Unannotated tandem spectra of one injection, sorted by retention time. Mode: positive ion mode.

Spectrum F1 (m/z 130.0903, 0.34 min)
trace (up to 4%):
84.0421	85.0622	85.0840	86.1007	87.0420	111.0401	112.0081	113.0904	113.8421
major (15 to 50%):
84.0796	112.0858
dominant (over 50%):
130.0869

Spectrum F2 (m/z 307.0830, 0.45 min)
minor (4 to 15%):
76.0366	132.0739	145.0623	154.9662	156.0628	162.0205	163.0601	179.0459	227.1707	231.0369	239.1339
major (15 to 50%):
84.0420	127.0353	131.0441	235.0188	307.0794
dominant (over 50%):
130.0488	305.1246

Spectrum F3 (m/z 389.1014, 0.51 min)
minor (4 to 15%):
85.0252	122.0753	127.0365	145.0441	146.9993	158.9246	158.9674	163.0588	171.0423	177.0499	186.9911	197.0810	228.0569	269.0617	313.0655	379.0963	387.1666
dominant (over 50%):
389.0997

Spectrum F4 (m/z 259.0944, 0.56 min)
trace (up to 4%):
97.0321	131.0484	174.0240	209.1391	217.0479	244.0674	249.0605
minor (4 to 15%):
84.0798	189.0537	201.0578	205.0502	218.0319	227.0716	230.0542	251.0787
major (15 to 50%):
129.0983	229.0475
dominant (over 50%):
259.0933

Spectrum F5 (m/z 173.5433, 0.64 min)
trace (up to 4%):
142.9767
minor (4 to 15%):
84.9591	97.0271	98.9740	102.0148	102.9633	114.9800	121.0249	127.0352	132.0024	137.0244	148.0376	149.0383	157.0352	158.9897	163.0372
major (15 to 50%):
162.0309
dominant (over 50%):
171.0409

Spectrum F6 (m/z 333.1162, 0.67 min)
trace (up to 4%):
119.0448	147.0229	173.1257	189.9507	239.9300	282.0703	301.0564
minor (4 to 15%):
85.0263	121.0267	137.0587	150.0612	173.0674	267.0627	333.1170
major (15 to 50%):
139.0370	149.0596	172.0657
dominant (over 50%):
171.0621

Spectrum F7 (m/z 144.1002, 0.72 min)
minor (4 to 15%):
75.0448	85.0298	97.0293	98.9651	109.0317	113.0636	114.9639	115.9641	119.0229	132.9702	133.9837
dominant (over 50%):
144.0998

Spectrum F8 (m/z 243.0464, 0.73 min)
minor (4 to 15%):
134.0146	135.0680	157.0143	158.9984	161.0359	164.0514	172.0521	177.0490	191.0555	206.9901	212.0615	212.0824	215.0549	221.0701
major (15 to 50%):
131.0459	189.0526	241.1503
dominant (over 50%):
243.0449

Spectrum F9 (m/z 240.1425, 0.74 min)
minor (4 to 15%):
104.0091	126.0297	140.0237	188.9901	201.0526	213.0201	221.0653
major (15 to 50%):
85.0250	146.9906	152.0300	161.0130	163.0302	164.0618	182.0443	191.0586	212.0642
dominant (over 50%):
145.0482	163.0576

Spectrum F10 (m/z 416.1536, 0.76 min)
trace (up to 4%):
91.0747	130.0398	145.0455	166.0857	230.0672	236.0519	245.0251	293.0445	301.0874	364.0853	367.0262	405.0240
minor (4 to 15%):
140.0395	237.0473	395.0591
major (15 to 50%):
116.0715	416.1505
dominant (over 50%):
139.0373

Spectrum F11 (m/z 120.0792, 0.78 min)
trace (up to 4%):
77.0568	97.9913	111.0426
minor (4 to 15%):
78.9810	103.0542
dominant (over 50%):
120.0790

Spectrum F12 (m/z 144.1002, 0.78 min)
trace (up to 4%):
84.9523	120.0220
minor (4 to 15%):
89.0258	97.0275	123.0233	127.0392
dominant (over 50%):
144.1017

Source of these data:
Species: Citrus sinensis
Acquired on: maXis 4G
Preparation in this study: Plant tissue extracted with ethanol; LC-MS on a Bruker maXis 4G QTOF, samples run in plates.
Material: Roots
Genotype: rootstock: Sour Orange
Health: Unclassified
Strain: Parson Brown
Hlb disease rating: 2
Title: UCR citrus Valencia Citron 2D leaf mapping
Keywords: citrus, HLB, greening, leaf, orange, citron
